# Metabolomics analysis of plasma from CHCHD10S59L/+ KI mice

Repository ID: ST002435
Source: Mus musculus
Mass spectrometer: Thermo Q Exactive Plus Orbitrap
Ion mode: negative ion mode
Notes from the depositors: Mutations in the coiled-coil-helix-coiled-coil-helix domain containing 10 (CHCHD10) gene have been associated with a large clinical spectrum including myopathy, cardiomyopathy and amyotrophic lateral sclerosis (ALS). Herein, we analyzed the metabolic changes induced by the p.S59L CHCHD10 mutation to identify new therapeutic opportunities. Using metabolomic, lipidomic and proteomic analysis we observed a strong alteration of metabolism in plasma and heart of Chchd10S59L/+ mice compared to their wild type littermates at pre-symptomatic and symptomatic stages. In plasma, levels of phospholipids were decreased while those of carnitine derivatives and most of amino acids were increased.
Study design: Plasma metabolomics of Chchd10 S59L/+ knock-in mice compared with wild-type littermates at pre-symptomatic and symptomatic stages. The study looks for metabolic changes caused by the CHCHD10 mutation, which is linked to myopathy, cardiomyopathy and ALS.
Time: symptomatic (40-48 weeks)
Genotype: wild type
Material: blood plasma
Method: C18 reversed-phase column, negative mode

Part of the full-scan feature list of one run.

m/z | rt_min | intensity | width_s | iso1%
220.146 | 11.37 | 2.0e6 | 3 | 12
587.360 | 11.37 | 1.2e6 | 2 | 40
224.165 | 11.43 | 1.9e6 | 3 | 16
211.134 | 11.44 | 1.4e6 | 4 | 12
194.082 | 11.47 | 4.9e6 | 3 | 10
265.143 | 11.48 | 3.7e6 | 3 | 17
243.160 | 11.49 | 1.9e7 | 3 | 13
325.203 | 11.50 | 2.0e6 | 4 | 17
356.245 | 11.53 | 2.7e6 | 15 | 22
399.203 | 11.57 | 1.3e6 | 4 | 25
270.208 | 11.60 | 2.2e6 | 3 | 16
453.287 | 11.62 | 1.4e6 | 6 | 24
329.198 | 11.64 | 1.8e6 | 4 | 20
327.218 | 11.65 | 1.3e6 | 9 | 21
353.234 | 11.69 | 1.7e6 | 5 | 20
257.049 | 11.73 | 1.6e6 | 4 | 9
431.184 | 11.74 | 8.0e6 | 3 | 23
329.198 | 11.76 | 1.5e6 | 3 | 22
343.213 | 11.78 | 2.0e6 | 5 | 21
257.176 | 11.79 | 5.3e6 | 3 | 15
279.158 | 11.79 | 1.3e6 | 3 | 16
387.287 | 11.80 | 4.8e6 | 3 | 21
360.276 | 11.81 | 1.4e6 | 3 | 21
358.261 | 11.87 | 2.8e6 | 4 | 21
287.223 | 11.90 | 3.5e6 | 3 | 18
343.213 | 11.91 | 8.0e6 | 3 | 19
243.197 | 11.91 | 3.4e6 | 3 | 15
365.195 | 11.92 | 2.0e6 | 3 | 24
580.327 | 11.93 | 1.2e6 | 4 | -
215.165 | 11.95 | 1.4e6 | 3 | 15
360.276 | 11.96 | 2.3e6 | 3 | 21
358.261 | 11.97 | 3.3e6 | 3 | 19
233.155 | 12.00 | 2.9e6 | 3 | 16
311.223 | 12.01 | 1.1e7 | 4 | 20
379.211 | 12.01 | 2.4e6 | 4 | 21
239.165 | 12.02 | 2.2e6 | 3 | 16
357.229 | 12.02 | 2.0e6 | 4 | 26
309.208 | 12.03 | 7.0e6 | 5 | 19
287.223 | 12.03 | 3.9e6 | 3 | 19
271.192 | 12.09 | 4.1e6 | 3 | 18
277.145 | 12.14 | 1.4e6 | 3 | 18
407.281 | 12.16 | 1.5e6 | 3 | 28
315.254 | 12.19 | 2.9e6 | 3 | 21
297.153 | 12.21 | 2.0e6 | 59 | -
309.208 | 12.21 | 1.2e6 | 5 | 21
417.229 | 12.25 | 4.7e6 | 3 | 24
342.265 | 12.27 | 1.7e6 | 3 | 21
335.223 | 12.31 | 1.2e6 | 5 | 25
315.254 | 12.37 | 2.8e6 | 3 | 20
241.181 | 12.37 | 2.4e6 | 3 | 14
512.269 | 12.37 | 1.8e6 | 6 | 28
342.265 | 12.40 | 1.5e6 | 3 | 18
269.213 | 12.41 | 1.7e6 | 7 | -
285.208 | 12.41 | 3.5e6 | 3 | 20
310.178 | 12.41 | 1.9e6 | 29 | 10
309.175 | 12.43 | 1.3e7 | 31 | -
417.229 | 12.43 | 1.2e6 | 3 | 27
317.213 | 12.45 | 3.0e6 | 3 | 22
377.162 | 12.45 | 1.4e6 | 29 | 19
250.145 | 12.46 | 1.8e6 | 3 | 16
415.318 | 12.49 | 2.0e6 | 3 | 25
271.228 | 12.49 | 2.9e6 | 7 | 18
371.244 | 12.50 | 3.3e6 | 3 | 23
514.285 | 12.55 | 1.7e7 | 7 | -
582.273 | 12.55 | 2.5e6 | 7 | 31
515.288 | 12.56 | 4.8e6 | 7 | -
295.228 | 12.57 | 1.1e7 | 3 | 18
363.216 | 12.57 | 2.0e6 | 3 | 23
293.213 | 12.62 | 5.8e6 | 8 | 19
529.281 | 12.63 | 1.9e6 | 3 | 34
236.096 | 12.66 | 2.5e6 | 12 | 11
512.269 | 12.66 | 2.3e6 | 9 | 29
243.197 | 12.67 | 1.7e6 | 3 | 16
271.228 | 12.68 | 1.4e6 | 3 | 17
299.223 | 12.74 | 1.5e6 | 3 | 16
343.228 | 12.76 | 6.4e6 | 3 | 23
455.204 | 12.76 | 1.7e6 | 3 | 23
319.228 | 12.76 | 2.9e7 | 3 | 21
387.216 | 12.76 | 5.1e6 | 3 | 25
180.972 | 12.80 | 2.0e6 | 117 | -
248.961 | 12.84 | 3.5e6 | 115 | -
297.186 | 12.87 | 3.9e6 | 3 | 21
297.244 | 12.88 | 2.9e6 | 5 | 18
295.228 | 12.90 | 4.4e6 | 7 | 18
117.918 | 12.90 | 1.2e6 | 3 | -
319.228 | 12.91 | 2.7e6 | 3 | 21
264.128 | 12.92 | 1.7e6 | 8 | -
586.316 | 12.95 | 1.6e6 | 6 | 32
174.955 | 12.98 | 1.3e7 | 182 | -
353.201 | 12.98 | 7.0e6 | 27 | -
562.316 | 12.98 | 1.2e6 | 7 | 31
316.948 | 12.98 | 2.9e6 | 108 | -
310.932 | 12.98 | 2.1e6 | 95 | -
354.204 | 13.00 | 1.2e6 | 28 | -
378.919 | 13.03 | 1.9e6 | 94 | 9
117.918 | 13.05 | 1.3e6 | 9 | -
160.976 | 13.06 | 1.2e6 | 117 | -
242.944 | 13.06 | 3.3e6 | 138 | -
384.936 | 13.06 | 1.5e6 | 93 | -
606.304 | 13.08 | 1.6e6 | 7 | -
538.316 | 13.09 | 8.6e6 | 8 | 27
313.239 | 13.09 | 2.3e6 | 3 | 20
117.918 | 13.13 | 1.2e6 | 1 | -
564.331 | 13.15 | 9.2e6 | 7 | 30
117.918 | 13.15 | 1.4e6 | 3 | -
299.260 | 13.15 | 1.2e6 | 10 | -
399.276 | 13.17 | 1.3e6 | 3 | 26
269.213 | 13.18 | 1.5e6 | 3 | 17
117.918 | 13.23 | 1.3e6 | 3 | -
117.918 | 13.25 | 1.5e6 | 2 | -
545.276 | 13.26 | 3.0e6 | 3 | 33
397.227 | 13.27 | 3.2e6 | 24 | -
186.113 | 13.29 | 2.2e6 | 3 | 9
117.918 | 13.29 | 1.5e6 | 2 | -
132.922 | 13.29 | 1.4e6 | 80 | -
612.331 | 13.32 | 1.1e7 | 6 | 33
656.319 | 13.32 | 2.5e6 | 6 | -
680.319 | 13.32 | 1.5e6 | 6 | 33
588.331 | 13.33 | 1.8e7 | 7 | 32
529.281 | 13.35 | 6.6e6 | 3 | 34
566.337 | 13.36 | 4.2e6 | 7 | 18
564.331 | 13.37 | 7.7e7 | 8 | 29
632.319 | 13.37 | 9.1e6 | 9 | 31
700.307 | 13.37 | 2.3e6 | 10 | 36
504.310 | 13.37 | 1.3e6 | 7 | 30
117.918 | 13.37 | 1.2e6 | 2 | -
487.292 | 13.38 | 1.7e6 | 3 | 32
511.292 | 13.38 | 1.2e6 | 4 | 32
117.918 | 13.45 | 1.2e6 | 4 | -
271.228 | 13.46 | 4.2e6 | 3 | 17
429.286 | 13.47 | 1.3e6 | 3 | 25
378.919 | 13.50 | 1.3e6 | 9 | -
117.918 | 13.52 | 1.5e6 | 13 | -
543.340 | 13.59 | 1.2e6 | 9 | 15
463.292 | 13.61 | 1.6e6 | 3 | 29
540.331 | 13.62 | 1.6e8 | 9 | 28
608.319 | 13.62 | 1.3e7 | 12 | 28
480.310 | 13.62 | 3.2e6 | 7 | -
626.277 | 13.62 | 1.4e6 | 9 | 38
612.262 | 13.62 | 1.2e6 | 11 | 39
530.303 | 13.63 | 1.6e6 | 11 | 32
529.282 | 13.65 | 4.2e6 | 6 | 32
590.347 | 13.66 | 4.3e6 | 8 | 31
676.307 | 13.66 | 3.2e6 | 14 | -
471.381 | 13.70 | 3.0e6 | 2 | 26
557.327 | 13.70 | 1.2e6 | 3 | 39
223.181 | 13.72 | 1.4e6 | 26 | -
327.127 | 13.72 | 1.4e6 | 3 | 20
299.260 | 13.77 | 2.1e6 | 3 | 21
117.918 | 13.78 | 1.5e6 | 3 | -
301.218 | 13.78 | 2.8e6 | 3 | 23
566.347 | 13.81 | 5.0e7 | 8 | 30
681.297 | 13.84 | 8.9e6 | 3 | 36
634.335 | 13.84 | 6.5e6 | 9 | 34
568.353 | 13.84 | 2.9e6 | 8 | -
702.323 | 13.84 | 2.1e6 | 9 | 35
767.244 | 13.84 | 1.4e6 | 2 | 44
117.918 | 13.88 | 1.2e6 | 4 | -
497.397 | 13.88 | 7.9e6 | 3 | 30
583.343 | 13.89 | 3.8e6 | 4 | 40
529.282 | 13.92 | 1.3e6 | 3 | 27
117.918 | 13.92 | 1.3e6 | 2 | -
116.927 | 13.98 | 2.3e7 | 25 | -
99.925 | 13.98 | 9.2e6 | 5 | -
353.143 | 13.98 | 5.4e6 | 2 | 21
341.143 | 13.98 | 4.0e6 | 3 | 19
114.933 | 13.98 | 1.3e6 | 3 | -
116.920 | 13.98 | 1.7e7 | 4 | 8
113.925 | 13.98 | 7.9e6 | 4 | -
117.918 | 13.98 | 4.5e6 | 4 | 4
310.931 | 13.98 | 1.9e6 | 14 | 8
128.949 | 13.98 | 1.6e6 | 4 | -
115.920 | 13.99 | 1.5e8 | 4 | -
130.943 | 13.99 | 3.5e7 | 4 | 1
311.169 | 13.99 | 6.8e6 | 41 | 18
253.217 | 13.99 | 4.3e6 | 2 | 16
132.922 | 13.99 | 4.0e6 | 4 | -
131.943 | 13.99 | 3.7e6 | 3 | 11
117.927 | 13.99 | 2.7e6 | 10 | -
384.936 | 13.99 | 1.9e6 | 5 | -
241.217 | 13.99 | 1.9e6 | 2 | 14
378.919 | 13.99 | 2.3e6 | 6 | 8
452.923 | 14.00 | 1.4e6 | 5 | 9
144.922 | 14.01 | 3.4e6 | 8 | -
349.275 | 14.02 | 1.4e6 | 2 | 24
485.397 | 14.03 | 1.1e6 | 3 | 31
664.421 | 14.03 | 2.3e6 | 4 | 40
582.273 | 14.05 | 4.3e6 | 7 | 31
554.347 | 14.05 | 2.2e6 | 8 | 31
514.285 | 14.05 | 3.4e7 | 8 | 28
650.260 | 14.05 | 1.6e6 | 7 | -
463.209 | 14.12 | 1.2e6 | 3 | 22
327.233 | 14.12 | 2.7e7 | 3 | 25
395.221 | 14.12 | 3.2e6 | 3 | 25
303.233 | 14.15 | 2.2e7 | 2 | 22
371.221 | 14.15 | 3.0e6 | 2 | 21
117.918 | 14.15 | 1.5e6 | 4 | -
279.233 | 14.18 | 1.5e7 | 2 | 18
347.221 | 14.18 | 3.4e6 | 2 | 19
415.208 | 14.18 | 2.1e6 | 3 | 22
